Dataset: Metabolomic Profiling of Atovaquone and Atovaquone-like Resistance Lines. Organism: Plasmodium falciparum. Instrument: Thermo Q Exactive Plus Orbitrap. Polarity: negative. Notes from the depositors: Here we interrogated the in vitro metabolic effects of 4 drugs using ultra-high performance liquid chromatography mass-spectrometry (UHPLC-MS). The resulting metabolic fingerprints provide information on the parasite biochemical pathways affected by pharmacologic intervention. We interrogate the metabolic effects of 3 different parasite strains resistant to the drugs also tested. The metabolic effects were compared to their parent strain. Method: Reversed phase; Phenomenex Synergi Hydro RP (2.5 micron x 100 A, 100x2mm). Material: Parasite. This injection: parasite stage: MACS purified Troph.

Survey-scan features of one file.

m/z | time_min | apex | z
410.062 | 8.46 | 1.4e5 | 1
215.033 | 8.48 | 2.4e5 | -
171.103 | 8.48 | 1.2e5 | -
229.012 | 8.50 | 6.0e5 | 1
322.045 | 8.50 | 2.4e5 | 1
260.104 | 8.50 | 9.4e4 | -
162.931 | 8.50 | 9.2e4 | -
195.099 | 8.54 | 1.5e5 | -
181.072 | 8.56 | 1.5e5 | -
131.035 | 8.57 | 1.3e5 | -
113.024 | 8.58 | 1.6e5 | -
196.092 | 8.59 | 5.7e5 | 1
160.999 | 8.59 | 5.4e5 | 1
260.976 | 8.59 | 1.9e5 | -
92.928 | 8.59 | 1.7e5 | -
94.925 | 8.61 | 1.1e5 | -
305.023 | 8.62 | 2.5e5 | -
254.959 | 8.62 | 1.9e5 | -
253.031 | 8.62 | 1.1e5 | -
122.033 | 8.62 | 1.0e5 | -
198.976 | 8.62 | 9.5e4 | -
204.124 | 8.63 | 2.8e5 | 1
192.958 | 8.63 | 2.6e5 | -
237.091 | 8.63 | 1.6e5 | -
229.069 | 8.63 | 1.6e5 | -
216.093 | 8.63 | 9.9e4 | -
158.119 | 8.64 | 7.2e5 | 1
169.048 | 8.64 | 3.0e5 | -
284.990 | 8.64 | 1.4e5 | -
174.947 | 8.64 | 9.4e4 | -
209.004 | 8.65 | 3.3e5 | 1
160.935 | 8.65 | 2.6e5 | -
181.009 | 8.65 | 2.0e5 | -
267.046 | 8.65 | 1.9e5 | -
261.029 | 8.65 | 1.7e5 | -
113.022 | 8.65 | 1.6e5 | -
145.050 | 8.65 | 1.5e5 | -
219.087 | 8.65 | 1.4e5 | -
99.006 | 8.65 | 1.3e5 | -
85.029 | 8.65 | 1.3e5 | -
189.008 | 8.65 | 1.2e5 | -
161.045 | 8.66 | 3.4e5 | 1
146.966 | 8.69 | 2.2e5 | -
169.012 | 8.69 | 1.5e5 | -
267.066 | 8.70 | 2.8e5 | 1
281.081 | 8.70 | 1.1e5 | -
119.947 | 8.74 | 4.4e5 | -
174.002 | 8.74 | 3.5e5 | -
121.944 | 8.74 | 1.7e5 | -
97.965 | 8.75 | 2.4e5 | -
159.965 | 8.79 | 5.4e5 | -
222.952 | 8.79 | 2.5e5 | -
225.927 | 8.80 | 2.9e5 | -
231.943 | 8.80 | 1.6e5 | -
237.950 | 8.80 | 1.2e5 | -
243.899 | 8.81 | 2.9e5 | -
254.136 | 8.81 | 1.9e5 | 1
162.914 | 8.81 | 1.5e5 | 1
245.895 | 8.81 | 1.1e5 | -
219.977 | 8.82 | 7.4e5 | 1
326.193 | 8.82 | 2.8e5 | 1
301.981 | 8.82 | 1.3e5 | -
181.947 | 8.83 | 4.3e5 | -
225.994 | 8.83 | 2.0e5 | -
129.976 | 8.83 | 1.9e5 | -
371.121 | 8.84 | 1.5e5 | 1
215.029 | 8.90 | 1.6e5 | -
212.054 | 8.91 | 2.7e5 | -
88.040 | 8.92 | 3.4e5 | -
344.102 | 8.92 | 1.0e5 | -
129.019 | 8.93 | 1.4e5 | -
146.983 | 8.93 | 9.5e4 | -
273.038 | 8.94 | 6.6e5 | 1
111.020 | 8.95 | 4.5e5 | 1
129.019 | 8.96 | 1.7e5 | -
250.994 | 8.97 | 2.0e5 | -
211.074 | 8.97 | 1.3e5 | -
118.969 | 9.01 | 1.8e5 | -
127.040 | 9.01 | 1.7e5 | -
181.009 | 9.04 | 2.7e5 | -
154.928 | 9.04 | 2.5e5 | -
186.966 | 9.04 | 1.4e5 | -
164.957 | 9.04 | 1.3e5 | -
245.034 | 9.04 | 9.6e4 | -
143.021 | 9.05 | 2.0e5 | -
253.030 | 9.05 | 1.0e5 | -
171.027 | 9.08 | 7.2e5 | -
211.010 | 9.08 | 5.0e5 | -
160.999 | 9.08 | 3.9e5 | -
204.124 | 9.08 | 3.7e5 | -
169.048 | 9.08 | 3.3e5 | -
209.004 | 9.08 | 3.0e5 | -
305.023 | 9.08 | 2.9e5 | -
155.071 | 9.08 | 2.1e5 | -
254.959 | 9.08 | 2.0e5 | -
171.139 | 9.08 | 1.7e5 | -
260.976 | 9.08 | 1.6e5 | -
114.934 | 9.08 | 1.6e5 | -
162.996 | 9.08 | 1.2e5 | -
157.048 | 9.08 | 1.1e5 | -
157.012 | 9.08 | 1.0e5 | -
101.934 | 9.08 | 9.8e4 | -
222.098 | 9.08 | 9.3e4 | -
110.976 | 9.09 | 5.9e5 | -
116.972 | 9.09 | 5.3e5 | -
117.929 | 9.09 | 3.7e5 | -
156.991 | 9.09 | 3.5e5 | -
300.135 | 9.09 | 3.2e5 | 1
180.088 | 9.09 | 3.0e5 | -
162.077 | 9.09 | 2.9e5 | -
113.022 | 9.09 | 2.5e5 | -
174.992 | 9.09 | 2.4e5 | -
267.046 | 9.09 | 2.3e5 | 1
135.045 | 9.09 | 1.8e5 | -
229.069 | 9.09 | 1.7e5 | 1
284.990 | 9.09 | 1.7e5 | -
131.944 | 9.09 | 1.7e5 | -
381.009 | 9.09 | 1.6e5 | -
143.108 | 9.09 | 1.5e5 | -
101.024 | 9.09 | 1.3e5 | -
201.017 | 9.09 | 1.1e5 | -
256.996 | 9.09 | 9.6e4 | -
85.029 | 9.11 | 1.3e5 | -
94.981 | 9.13 | 1.1e5 | -
157.123 | 9.14 | 3.3e5 | 1
104.043 | 9.14 | 2.9e5 | -
99.006 | 9.14 | 2.1e5 | -
186.046 | 9.14 | 1.2e5 | -
154.087 | 9.14 | 1.1e5 | -
122.033 | 9.14 | 1.1e5 | -
159.939 | 9.14 | 1.0e5 | -
143.032 | 9.14 | 9.6e4 | -
176.002 | 9.15 | 1.6e5 | -
224.023 | 9.15 | 1.2e5 | 1
136.040 | 9.15 | 9.6e4 | -
198.054 | 9.15 | 9.2e4 | -
160.935 | 9.18 | 4.0e5 | -
197.043 | 9.18 | 1.5e5 | -
148.061 | 9.19 | 2.1e5 | -
100.040 | 9.19 | 1.8e5 | -
192.088 | 9.19 | 9.3e4 | -
173.045 | 9.20 | 5.2e5 | 1
262.166 | 9.20 | 1.1e5 | -
251.015 | 9.21 | 3.5e5 | 1
146.964 | 9.21 | 1.9e5 | -
213.038 | 9.24 | 6.8e5 | 1
144.967 | 9.24 | 5.3e5 | 1
206.968 | 9.24 | 3.5e5 | -
246.135 | 9.24 | 1.8e5 | 1
199.022 | 9.24 | 1.5e5 | -
121.031 | 9.24 | 1.3e5 | -
184.986 | 9.24 | 1.2e5 | -
281.081 | 9.24 | 1.0e5 | -
327.001 | 9.24 | 1.0e5 | -
331.058 | 9.24 | 1.0e5 | -
279.010 | 9.24 | 9.8e4 | -
154.996 | 9.25 | 4.0e5 | -
171.986 | 9.25 | 3.6e5 | -
244.998 | 9.25 | 3.0e5 | 1
267.066 | 9.25 | 2.4e5 | 1
115.076 | 9.25 | 1.0e5 | -
219.044 | 9.25 | 1.0e5 | -
190.994 | 9.26 | 1.4e5 | -
116.921 | 9.26 | 1.4e5 | -
229.012 | 9.32 | 1.9e5 | -
317.101 | 9.33 | 1.4e5 | 1
744.106 | 9.35 | 2.3e5 | 1
760.080 | 9.35 | 1.6e5 | 1
698.079 | 9.36 | 1.4e5 | -
601.078 | 9.39 | 1.3e5 | 2
540.031 | 9.40 | 2.3e5 | 1
194.095 | 9.50 | 6.9e5 | -
171.028 | 9.50 | 4.1e5 | 1
119.035 | 9.50 | 2.6e5 | -
196.093 | 9.50 | 2.5e5 | 1
143.991 | 9.50 | 2.2e5 | -
116.973 | 9.50 | 2.1e5 | -
113.022 | 9.50 | 2.1e5 | -
306.050 | 9.50 | 1.1e5 | -
154.928 | 9.50 | 1.0e5 | -
134.895 | 9.52 | 2.3e5 | -
222.999 | 9.52 | 1.3e5 | -
364.119 | 9.55 | 1.0e5 | 1
352.065 | 9.60 | 1.1e5 | 1
320.093 | 9.65 | 2.6e5 | 1
160.999 | 9.67 | 1.5e5 | -
297.067 | 9.76 | 1.9e5 | 1
161.046 | 9.77 | 1.9e5 | 1
144.030 | 9.83 | 1.8e5 | -
245.114 | 9.98 | 2.2e5 | -
148.007 | 10.00 | 2.2e5 | -
373.308 | 10.03 | 2.9e5 | -
127.040 | 10.03 | 1.5e5 | -
227.054 | 10.04 | 1.7e5 | 1
213.017 | 10.06 | 4.2e5 | -
205.029 | 10.08 | 1.9e5 | -
313.081 | 10.09 | 4.1e5 | 1
260.976 | 10.16 | 1.1e5 | -
345.011 | 10.21 | 9.8e4 | -
405.032 | 10.22 | 2.3e5 | 1
274.203 | 10.26 | 2.9e5 | 1
216.188 | 10.27 | 1.0e5 | -
451.352 | 10.28 | 9.6e4 | -
298.164 | 10.28 | 9.4e4 | -
276.199 | 10.29 | 4.1e5 | -
334.141 | 10.29 | 9.5e4 | 1
340.211 | 10.29 | 9.2e4 | -
378.188 | 10.31 | 2.2e5 | -
143.071 | 10.31 | 1.8e5 | -
429.370 | 10.31 | 1.5e5 | 1
282.169 | 10.31 | 1.4e5 | -
372.171 | 10.32 | 3.7e5 | -
310.170 | 10.32 | 3.5e5 | -
306.229 | 10.32 | 1.8e5 | 1
272.140 | 10.34 | 1.0e5 | -
267.096 | 10.35 | 1.9e5 | 1
275.203 | 10.37 | 1.0e5 | -
133.051 | 10.43 | 1.6e5 | -
181.010 | 10.45 | 2.7e5 | -
305.023 | 10.45 | 2.7e5 | 1
209.005 | 10.45 | 2.0e5 | -
384.033 | 10.50 | 9.6e4 | -
369.022 | 10.53 | 5.5e5 | 1
189.008 | 10.53 | 2.5e5 | -
695.088 | 10.53 | 2.0e5 | 1
445.017 | 10.53 | 1.4e5 | -
256.996 | 10.53 | 1.4e5 | -
348.038 | 10.53 | 9.9e4 | -
445.008 | 10.53 | 9.9e4 | -
174.993 | 10.55 | 2.5e5 | -
171.066 | 10.57 | 1.8e5 | -
267.046 | 10.57 | 1.7e5 | -
337.045 | 10.57 | 1.6e5 | -
352.065 | 10.58 | 1.3e5 | -
229.069 | 10.58 | 1.1e5 | -
150.056 | 10.58 | 9.6e4 | -
129.056 | 10.59 | 3.3e5 | -
485.135 | 10.59 | 1.9e5 | 1
265.169 | 10.59 | 1.0e5 | -
199.059 | 10.60 | 3.6e5 | 1
289.214 | 10.60 | 3.6e5 | 1
171.066 | 10.61 | 6.1e5 | 1
259.130 | 10.61 | 5.2e5 | 1
229.012 | 10.62 | 2.7e5 | -
341.318 | 10.62 | 2.5e5 | 1
513.211 | 10.62 | 2.4e5 | 1
505.167 | 10.62 | 2.0e5 | 1
285.255 | 10.62 | 1.8e5 | 1
415.035 | 10.62 | 1.5e5 | -
196.134 | 10.62 | 9.6e4 | -
344.245 | 10.62 | 9.4e4 | -
237.092 | 10.63 | 6.4e5 | 1
635.124 | 10.63 | 5.1e5 | 1
210.150 | 10.63 | 5.1e5 | 1
540.206 | 10.63 | 5.1e5 | 1
145.051 | 10.63 | 4.2e5 | 1
206.119 | 10.63 | 4.0e5 | 1
199.002 | 10.63 | 2.8e5 | -
343.041 | 10.63 | 2.6e5 | 1
230.022 | 10.63 | 2.6e5 | 1
127.040 | 10.63 | 2.5e5 | -
801.251 | 10.63 | 1.8e5 | 1
136.077 | 10.63 | 1.7e5 | -
190.018 | 10.63 | 1.6e5 | -
114.934 | 10.63 | 1.6e5 | -
579.104 | 10.63 | 1.5e5 | -
657.106 | 10.63 | 1.4e5 | 1
341.026 | 10.63 | 1.0e5 | -
359.292 | 10.63 | 1.0e5 | 1
155.463 | 10.63 | 1.0e5 | -
113.926 | 10.63 | 1.0e5 | -
118.927 | 10.63 | 9.9e4 | -
318.057 | 10.63 | 9.4e4 | -
566.099 | 10.63 | 9.2e4 | -
131.944 | 10.64 | 2.3e5 | -
384.149 | 10.64 | 2.0e5 | 1
132.924 | 10.65 | 2.3e5 | -
158.527 | 10.65 | 1.5e5 | -
354.138 | 10.65 | 1.1e5 | -
230.870 | 10.65 | 1.0e5 | -
415.026 | 10.66 | 4.6e5 | 1
159.939 | 10.66 | 2.8e5 | -
275.045 | 10.66 | 1.6e5 | -
158.939 | 10.66 | 1.5e5 | -
161.936 | 10.66 | 1.3e5 | -
343.033 | 10.66 | 1.2e5 | -
237.020 | 10.66 | 1.2e5 | -
128.950 | 10.66 | 1.1e5 | -
261.030 | 10.67 | 4.9e5 | 1
201.026 | 10.67 | 3.8e5 | 1
220.996 | 10.67 | 3.5e5 | -
300.010 | 10.67 | 1.9e5 | 1
247.014 | 10.67 | 1.6e5 | -
254.959 | 10.68 | 1.9e5 | -
374.993 | 10.69 | 6.4e5 | 1
392.966 | 10.69 | 1.5e5 | -
220.960 | 10.69 | 1.4e5 | -
360.977 | 10.69 | 1.2e5 | -
284.991 | 10.70 | 3.7e5 | 1
316.979 | 10.70 | 3.1e5 | 1
192.959 | 10.70 | 2.0e5 | -
235.979 | 10.70 | 1.8e5 | 1
456.996 | 10.70 | 1.3e5 | -
188.972 | 10.70 | 9.6e4 | -
381.010 | 10.71 | 3.1e5 | 1
204.943 | 10.71 | 1.4e5 | -
390.144 | 10.71 | 1.3e5 | 1
358.155 | 10.71 | 1.0e5 | 1
372.171 | 10.74 | 6.4e5 | 1
454.174 | 10.74 | 1.4e5 | 1
423.153 | 10.77 | 2.5e5 | 1
352.065 | 10.80 | 4.6e5 | 1
646.108 | 10.85 | 1.2e5 | 1
214.988 | 10.88 | 6.2e5 | 1
119.023 | 10.88 | 3.2e5 | 1
200.026 | 10.88 | 1.3e5 | -
117.006 | 10.88 | 1.2e5 | -
232.960 | 10.88 | 1.1e5 | -
236.978 | 10.88 | 1.0e5 | -
275.009 | 10.89 | 2.0e5 | 1
216.945 | 10.90 | 1.3e5 | -
221.004 | 10.91 | 4.2e5 | -
332.147 | 10.91 | 3.3e5 | 1
243.049 | 10.91 | 2.2e5 | -
296.991 | 10.91 | 2.1e5 | -
174.978 | 10.91 | 1.9e5 | -
139.001 | 10.91 | 1.7e5 | -
279.010 | 10.91 | 1.1e5 | -
431.251 | 10.91 | 9.4e4 | 1
185.007 | 10.92 | 2.3e5 | -
354.190 | 10.93 | 1.1e5 | -
348.087 | 10.94 | 2.3e5 | 1
376.119 | 11.02 | 1.6e5 | -
195.033 | 11.04 | 3.9e5 | 1
117.056 | 11.05 | 2.3e5 | -
213.038 | 11.05 | 1.2e5 | -
276.199 | 11.06 | 5.6e5 | 1
160.936 | 11.06 | 5.5e5 | -
282.169 | 11.06 | 1.5e5 | 1
275.203 | 11.06 | 1.3e5 | 1
274.203 | 11.07 | 2.3e5 | 1
394.124 | 11.07 | 1.6e5 | 1
306.229 | 11.07 | 1.3e5 | 1
428.059 | 11.10 | 1.8e5 | 1
429.370 | 11.10 | 1.5e5 | -
330.167 | 11.10 | 1.5e5 | -
116.921 | 11.10 | 9.9e4 | -
310.169 | 11.11 | 2.7e5 | 1
378.188 | 11.11 | 1.6e5 | -
374.311 | 11.11 | 1.2e5 | -
451.352 | 11.11 | 1.0e5 | 1
216.188 | 11.11 | 1.0e5 | -
219.087 | 11.12 | 1.5e5 | -
277.087 | 11.13 | 1.0e5 | -
211.059 | 11.16 | 1.5e5 | -
211.038 | 11.18 | 2.3e5 | -
127.040 | 11.18 | 2.0e5 | -
204.028 | 11.18 | 1.8e5 | -
219.087 | 11.18 | 1.6e5 | -
113.061 | 11.18 | 9.3e4 | -
157.051 | 11.19 | 1.1e5 | -
368.154 | 11.20 | 1.2e5 | 1
143.035 | 11.21 | 4.5e5 | 1
279.099 | 11.26 | 1.3e5 | 1
241.070 | 11.27 | 3.3e5 | 1
141.056 | 11.27 | 1.9e5 | -
116.035 | 11.27 | 1.5e5 | -
218.103 | 11.28 | 4.4e5 | 1
324.216 | 11.28 | 9.2e4 | -
219.087 | 11.31 | 1.7e5 | -
321.232 | 11.34 | 1.1e5 | -
361.046 | 11.40 | 1.8e5 | 1
209.059 | 11.41 | 2.4e5 | -
345.276 | 11.42 | 1.5e5 | -
219.087 | 11.43 | 1.8e5 | -
234.106 | 11.43 | 9.8e4 | -
262.130 | 11.46 | 1.6e5 | -
327.038 | 11.47 | 3.5e5 | -
116.973 | 11.47 | 1.1e5 | -
333.055 | 11.47 | 1.1e5 | -
265.003 | 11.47 | 9.7e4 | -
261.134 | 11.51 | 1.3e5 | -
265.032 | 11.56 | 1.3e5 | -
510.218 | 11.60 | 2.2e5 | 1
147.066 | 11.64 | 1.4e5 | -
151.061 | 11.65 | 2.6e5 | -
263.007 | 11.65 | 2.4e5 | -
216.161 | 11.65 | 2.1e5 | 1
189.077 | 11.65 | 1.3e5 | -
213.075 | 11.65 | 1.3e5 | -
246.038 | 11.65 | 1.3e5 | -
231.019 | 11.65 | 1.1e5 | -
251.051 | 11.69 | 4.9e5 | -
173.082 | 11.69 | 4.0e5 | -
155.033 | 11.69 | 2.6e5 | -
232.119 | 11.69 | 2.5e5 | -
359.158 | 11.69 | 2.3e5 | 1
279.083 | 11.69 | 2.1e5 | -
355.069 | 11.69 | 1.5e5 | -
141.056 | 11.70 | 4.0e5 | -
